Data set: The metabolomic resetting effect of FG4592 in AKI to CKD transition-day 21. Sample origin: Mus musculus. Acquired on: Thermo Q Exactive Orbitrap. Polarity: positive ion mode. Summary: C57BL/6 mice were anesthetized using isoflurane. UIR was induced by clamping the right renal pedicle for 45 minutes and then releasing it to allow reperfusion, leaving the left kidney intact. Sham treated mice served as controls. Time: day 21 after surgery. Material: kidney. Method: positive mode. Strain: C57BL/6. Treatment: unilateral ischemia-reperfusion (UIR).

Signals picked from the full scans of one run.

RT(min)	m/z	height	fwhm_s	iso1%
3.29	190.1	2.5e5	10	-
3.32	121.1	2.9e5	15	-
3.32	98.1	2.5e5	21	-
3.32	112.1	2.3e5	67	-
3.34	127.0	2.7e6	22	-
3.34	160.0	9.0e5	42	-
3.34	144.1	8.9e5	31	-
3.34	151.1	5.2e5	9	-
3.34	326.1	4.4e5	16	-
3.34	160.1	3.5e5	22	-
3.34	176.0	2.8e5	21	-
3.34	156.1	2.5e5	46	-
3.34	179.1	1.8e5	16	-
3.37	102.1	1.1e6	7	-
3.37	142.1	2.9e5	38	-
3.37	168.1	2.6e5	18	-
3.39	171.1	2.1e6	8	-
3.39	153.0	1.9e6	7	-
3.39	143.0	1.1e6	29	-
3.39	132.0	6.2e5	35	-
3.39	166.1	5.5e5	18	-
3.39	237.2	4.4e5	12	-
3.39	239.1	1.8e5	15	-
3.42	99.0	2.8e5	21	-
3.44	113.0	3.3e6	36	-
3.44	104.1	2.1e6	28	6
3.44	128.1	1.2e6	18	-
3.44	144.1	8.9e5	9	-
3.44	160.0	7.7e5	9	-
3.44	245.1	7.0e5	9	-
3.44	121.0	3.8e5	35	-
3.44	155.1	2.6e5	40	-
3.44	194.1	1.8e5	21	-
3.47	127.0	2.4e6	12	-
3.47	123.1	2.2e6	16	-
3.47	153.0	1.4e6	6	-
3.47	158.1	4.6e5	35	-
3.47	153.1	4.2e5	6	-
3.47	169.1	3.1e5	6	-
3.47	163.0	2.1e5	40	-
3.47	156.1	2.0e5	18	-
3.49	102.1	1.6e6	7	-
3.49	128.1	1.2e6	4	-
3.49	102.1	1.1e6	9	-
3.49	115.1	2.3e5	6	-
3.52	156.0	5.2e5	32	-
3.52	154.0	3.9e5	19	-
3.52	327.0	3.7e5	10	-
3.52	187.1	3.4e5	12	-
3.52	478.1	2.5e5	24	-
3.52	168.1	2.2e5	24	-
3.52	248.1	1.9e5	10	-
3.54	127.0	2.3e6	6	-
3.54	159.0	2.0e6	286	-
3.54	133.1	1.3e6	6	-
3.54	143.0	1.0e6	10	-
3.54	183.0	9.5e5	12	-
3.54	120.1	5.3e5	9	-
3.54	153.1	5.1e5	15	-
3.54	153.1	3.8e5	16	-
3.54	137.1	3.0e5	10	-
3.54	169.1	2.9e5	34	-
3.54	174.1	2.7e5	141	-
3.54	101.1	1.9e5	9	-
3.57	128.1	1.3e6	9	-
3.57	155.0	6.8e5	6	-
3.57	119.0	4.2e5	6	-
3.57	140.1	3.6e5	16	-
3.57	206.1	3.0e5	13	-
3.57	152.1	2.4e5	6	-
3.57	148.1	2.1e5	25	-
3.59	183.0	1.1e6	37	11
3.59	147.0	1.0e6	9	14
3.59	237.2	4.9e5	19	-
3.59	129.1	4.0e5	25	-
3.59	154.1	3.6e5	13	-
3.59	84.1	1.9e5	6	-
3.59	203.1	1.8e5	19	-
3.59	176.1	1.7e5	80	-
3.62	183.1	3.6e6	7	3
3.62	127.0	2.2e6	9	-
3.62	130.1	8.3e5	31	-
3.62	137.1	7.5e5	9	-
3.62	151.1	5.4e5	9	-
3.62	121.1	3.8e5	22	-
3.62	111.1	3.6e5	216	-
3.62	218.1	3.5e5	6	-
3.62	112.0	2.3e5	31	-
3.62	145.1	1.9e5	18	-
3.64	123.0	2.7e6	7	5
3.64	147.0	1.9e6	6	-
3.64	171.1	1.8e6	7	-
3.64	116.1	1.5e6	15	14
3.64	128.1	1.3e6	7	-
3.64	119.1	1.1e6	7	-
3.64	126.1	8.6e5	39	-
3.64	137.1	8.2e5	7	-
3.64	99.1	3.9e5	9	-
3.64	152.1	3.1e5	42	-
3.64	196.1	3.0e5	7	-
3.64	460.2	2.9e5	7	-
3.64	213.1	2.7e5	18	-
3.67	127.1	1.1e6	7	-
3.67	344.1	9.8e5	18	16
3.67	136.1	7.4e5	7	-
3.67	166.1	7.3e5	7	17
3.67	130.1	6.3e5	6	-
3.67	221.1	5.5e5	31	-
3.67	129.0	5.3e5	6	-
3.67	121.1	4.1e5	9	-
3.67	98.1	2.8e5	12	-
3.69	322.1	2.5e5	13	-
3.69	133.1	1.9e5	9	-
3.71	171.1	2.0e6	13	12
3.71	137.1	4.1e5	18	-
3.71	162.1	2.0e5	37	-
3.74	127.0	2.3e6	10	-
3.74	111.1	6.0e5	49	-
3.74	115.0	5.4e5	19	-
3.74	88.1	3.5e5	102	-
3.74	135.1	2.9e5	34	-
3.74	112.1	2.8e5	51	-
3.74	154.1	2.4e5	36	-
3.74	88.1	2.3e5	6	-
3.74	167.1	2.2e5	16	-
3.74	179.1	2.1e5	37	-
3.74	162.1	2.0e5	36	-
3.76	143.0	1.1e6	16	-
3.76	115.1	2.5e5	10	-
3.76	226.1	1.8e5	22	-
3.76	221.2	1.8e5	28	-
3.79	132.1	1.0e6	10	-
3.79	223.1	5.9e5	235	-
3.79	125.1	2.6e5	24	-
3.79	211.1	2.1e5	64	-
3.81	205.1	2.7e6	24	14
3.81	145.0	2.6e6	16	-
3.81	123.1	2.0e6	24	-
3.81	101.1	1.9e6	19	-
3.81	218.1	1.1e6	16	13
3.81	166.1	4.5e5	9	-
3.81	129.1	3.7e5	7	-
3.81	128.1	3.6e5	6	-
3.81	158.0	2.3e5	15	-
3.84	153.0	9.7e5	25	-
3.84	144.1	9.6e5	12	17
3.84	160.1	3.9e5	12	-
3.84	169.1	3.3e5	24	-
3.84	217.1	2.9e5	13	-
3.84	99.0	2.7e5	22	-
3.84	115.1	2.5e5	12	-
3.84	186.1	2.1e5	31	-
3.86	101.1	1.9e6	7	-
3.86	90.1	6.8e5	318	-
3.86	138.1	5.3e5	19	-
3.86	99.1	4.0e5	12	-
3.86	131.1	2.9e5	18	-
3.86	155.1	2.2e5	22	-
3.86	117.0	1.9e5	10	-
3.89	107.1	5.3e5	13	-
3.89	204.1	2.1e5	28	-
3.89	135.0	1.8e5	22	-
3.91	127.0	2.3e6	6	14
3.91	143.0	9.1e5	9	-
3.91	153.1	3.7e5	24	-
3.91	143.1	1.9e5	13	-
3.94	86.1	6.7e5	82	-
3.94	158.1	4.6e5	43	-
3.94	83.1	4.5e5	40	-
3.96	127.0	2.3e6	6	-
3.96	144.1	7.3e5	6	-
3.96	151.1	5.2e5	24	-
3.96	264.1	4.1e5	25	-
3.96	158.0	1.8e5	10	-
3.96	135.0	1.8e5	6	-
3.99	205.1	2.5e6	12	14
3.99	128.1	1.3e6	30	-
3.99	143.0	1.0e6	9	-
3.99	140.1	3.6e5	27	-
3.99	218.1	3.1e5	13	-
3.99	152.1	3.0e5	21	-
3.99	131.0	2.9e5	6	-
3.99	98.1	2.6e5	27	-
3.99	221.2	2.4e5	6	-
3.99	156.1	2.0e5	7	-
3.99	148.1	1.8e5	53	-
4.01	102.1	1.7e6	12	-
4.01	127.1	8.9e5	6	-
4.01	114.1	7.3e5	115	-
4.01	138.1	5.1e5	19	-
4.01	129.1	3.7e5	10	-
4.01	137.1	3.3e5	16	-
4.01	160.1	3.3e5	19	-
4.01	246.1	3.3e5	18	-
4.01	112.1	2.5e5	43	-
4.01	185.1	1.9e5	6	-
4.01	126.1	1.8e5	15	-
4.04	127.0	2.2e6	5	-
4.04	113.0	1.7e6	6	-
4.04	410.3	1.2e6	10	25
4.04	131.1	3.2e5	21	-
4.04	231.2	3.1e5	10	-
4.04	125.1	2.9e5	125	-
4.04	187.1	2.9e5	6	-
4.04	214.1	2.1e5	98	-
4.06	130.1	7.6e5	13	-
4.06	107.1	4.1e5	11	-
4.06	194.1	2.6e5	12	-
4.09	153.0	8.9e5	9	-
4.09	183.0	8.3e5	9	-
4.09	155.0	5.9e5	10	-
4.09	237.2	4.6e5	18	-
4.11	143.0	9.6e5	7	-
4.11	221.1	4.6e5	39	-
4.11	119.0	3.4e5	7	-
4.11	176.0	3.4e5	18	-
4.11	152.1	3.3e5	29	-
4.11	115.1	2.9e5	18	-
4.11	117.1	2.3e5	15	-
4.11	135.1	2.3e5	15	-
4.11	168.1	2.1e5	16	-
4.11	228.2	1.8e5	15	-
4.14	145.1	2.7e6	10	16
4.14	205.1	2.6e6	7	12
4.14	127.0	2.4e6	29	12
4.14	171.1	2.2e6	22	10
4.14	102.1	1.9e6	7	-
4.14	123.1	1.9e6	13	-
4.14	144.1	9.5e5	13	-
4.14	217.2	5.6e5	25	-
4.14	158.1	4.6e5	42	-
4.14	140.1	3.9e5	15	-
4.14	155.1	2.8e5	20	-
4.14	154.1	2.5e5	26	-
4.16	116.1	1.3e6	7	17
4.16	143.0	1.0e6	4	-
4.16	149.0	7.8e5	187	-
4.16	224.1	7.5e5	10	-
4.16	237.2	5.3e5	7	-
4.16	115.0	5.3e5	39	-
4.16	166.1	5.1e5	42	-
4.16	99.1	4.5e5	15	-
4.16	140.0	4.0e5	66	-
4.16	160.1	3.7e5	22	-
4.16	99.0	3.2e5	16	-
4.16	88.1	2.7e5	54	-
4.16	139.1	2.6e5	9	-
4.16	84.1	2.2e5	33	-
4.16	122.1	2.0e5	101	-
4.19	153.0	9.3e5	9	-
4.19	160.0	9.0e5	6	-
4.19	137.1	4.4e5	12	-
4.19	156.1	1.9e5	12	-
4.21	144.1	9.3e5	9	-
4.21	126.1	7.0e5	9	-
4.21	129.1	4.3e5	5	-
4.21	187.1	3.3e5	11	-
4.21	142.1	3.1e5	57	-
4.21	89.1	2.3e5	65	-
4.21	174.1	1.9e5	116	-
4.24	145.0	2.6e6	31	-
4.24	224.1	8.0e5	12	-
4.24	99.1	5.1e5	15	-
4.24	358.1	3.3e5	17	-
4.24	204.1	1.9e5	15	-
4.24	103.0	1.8e5	24	-
4.26	193.0	6.1e5	294	-
4.26	138.1	4.9e5	9	-
4.26	169.1	3.0e5	39	-
4.26	220.1	1.9e5	11	-
4.29	171.1	2.0e6	11	-
4.29	129.1	5.1e5	15	-
4.29	135.1	2.5e5	20	-
4.31	205.1	2.5e6	18	13
4.31	199.2	7.1e5	72	-
4.31	137.1	4.0e5	8	-
4.31	140.1	3.2e5	6	-
4.34	325.2	1.1e6	155	-
4.34	160.0	9.0e5	8	-
4.34	194.1	6.7e5	17	-
4.34	237.2	4.9e5	14	-
4.34	158.1	4.1e5	38	-
4.34	131.1	3.2e5	14	-
4.34	145.1	2.1e5	15	-
4.36	136.1	6.3e5	21	-
4.36	120.1	4.5e5	36	-
4.36	140.0	3.7e5	11	-
4.36	83.1	3.7e5	9	-
4.36	187.1	3.3e5	23	-
4.39	128.1	1.1e6	20	-
4.39	160.0	9.1e5	11	-
4.39	160.1	3.2e5	11	-
4.39	229.2	2.8e5	8	-
4.39	211.1	1.9e5	39	-
4.41	123.1	1.8e6	23	-
4.41	116.1	1.2e6	30	-
4.41	153.0	8.9e5	15	-
4.41	166.1	5.0e5	17	-
4.41	182.1	2.8e5	12	-
4.41	99.0	2.7e5	17	-
4.41	179.1	2.3e5	11	-
4.41	170.1	2.2e5	77	-
4.44	183.0	1.1e6	6	-
4.44	155.0	6.5e5	10	-
4.44	132.0	6.1e5	23	-
4.44	140.1	3.5e5	11	-
4.44	117.1	2.1e5	16	-
4.44	221.2	1.9e5	18	-
4.46	102.1	1.8e6	20	5
4.46	104.1	1.2e6	41	6
4.46	119.0	3.3e5	6	-
4.46	115.1	2.5e5	9	-
4.46	145.1	1.9e5	9	-
4.49	144.1	9.3e5	26	-
4.49	130.1	6.7e5	45	-
4.49	187.0	6.4e5	264	-
4.49	152.1	2.7e5	23	-
4.49	139.0	2.6e5	38	-
4.51	160.0	9.8e5	42	14
4.51	99.1	5.2e5	14	-
4.51	131.1	3.2e5	13	-
4.51	99.0	2.7e5	24	-
4.51	156.1	1.9e5	29	-
4.54	145.0	2.6e6	24	-
4.54	160.0	9.9e5	4	14
4.54	262.2	7.3e5	26	14
4.54	138.1	4.8e5	4	-
4.54	237.2	4.5e5	9	-
4.54	140.1	3.6e5	21	-
4.54	160.1	3.5e5	7	-
4.54	121.0	3.4e5	32	-
4.54	128.0	3.1e5	48	-
4.54	135.1	2.6e5	26	-
4.54	113.1	2.6e5	92	-
4.54	167.1	2.2e5	10	-
4.54	217.2	1.9e5	45	-
4.54	103.0	1.8e5	42	-
4.54	204.1	1.8e5	6	-
4.56	101.1	2.0e6	50	-
4.56	294.2	1.9e6	29	14
4.56	224.1	9.2e5	12	14
4.56	194.1	8.0e5	20	15
4.56	276.1	7.0e5	29	12
4.56	138.0	4.2e5	12	-
4.56	129.1	4.0e5	6	-
4.56	201.0	3.8e5	215	-
4.56	155.1	2.2e5	20	-
4.56	117.1	2.0e5	18	-
4.59	104.1	1.2e6	8	-
4.59	128.1	1.2e6	36	-
4.59	143.0	1.0e6	154	-
4.59	83.1	3.5e5	15	-
4.59	140.0	3.3e5	17	-
4.59	179.1	1.8e5	12	-
4.61	102.1	1.8e6	6	6
4.61	123.1	1.7e6	11	-
4.61	126.1	8.4e5	21	-
4.61	301.1	7.0e5	72	-
4.61	156.0	6.3e5	47	-
4.61	158.1	3.0e5	21	-
4.61	112.1	2.4e5	82	-
4.61	143.1	1.9e5	85	-
4.64	194.1	7.0e5	9	17
4.64	107.1	4.3e5	8	-
4.64	237.1	3.5e5	8	-
4.64	145.1	2.2e5	20	-
4.64	155.1	2.2e5	24	-
4.66	127.0	2.2e6	15	-
4.66	102.1	1.9e6	30	6
4.66	224.1	1.1e6	6	14
4.66	146.1	4.3e5	68	-
4.66	129.1	4.2e5	125	-
4.66	115.1	3.0e5	15	-
4.66	187.1	2.9e5	9	-
4.66	152.1	2.2e5	8	-
4.69	229.2	5.0e5	23	-
4.69	153.1	4.2e5	17	-
4.69	158.1	4.1e5	30	-
4.69	121.1	2.7e5	21	-
4.69	99.0	2.6e5	6	-
4.69	100.1	2.5e5	18	-
4.71	102.1	9.2e5	5	13
4.71	107.1	6.0e5	35	-
4.71	137.1	4.2e5	6	-
4.71	160.1	3.2e5	45	-
4.71	179.1	1.7e5	9	-
4.74	153.0	8.8e5	18	-
4.74	138.1	4.5e5	9	-
4.74	196.1	2.6e5	8	-
4.74	142.1	2.5e5	17	-
4.74	269.1	2.4e5	11	-
4.74	139.1	2.3e5	26	-
4.77	224.1	1.3e6	33	-
4.77	104.1	1.2e6	65	9
4.77	144.1	9.6e5	6	-
4.77	156.0	4.8e5	15	-
4.77	120.1	4.6e5	20	-
4.77	154.1	2.2e5	11	-
4.77	168.1	2.1e5	38	-
4.77	141.1	1.8e5	42	-
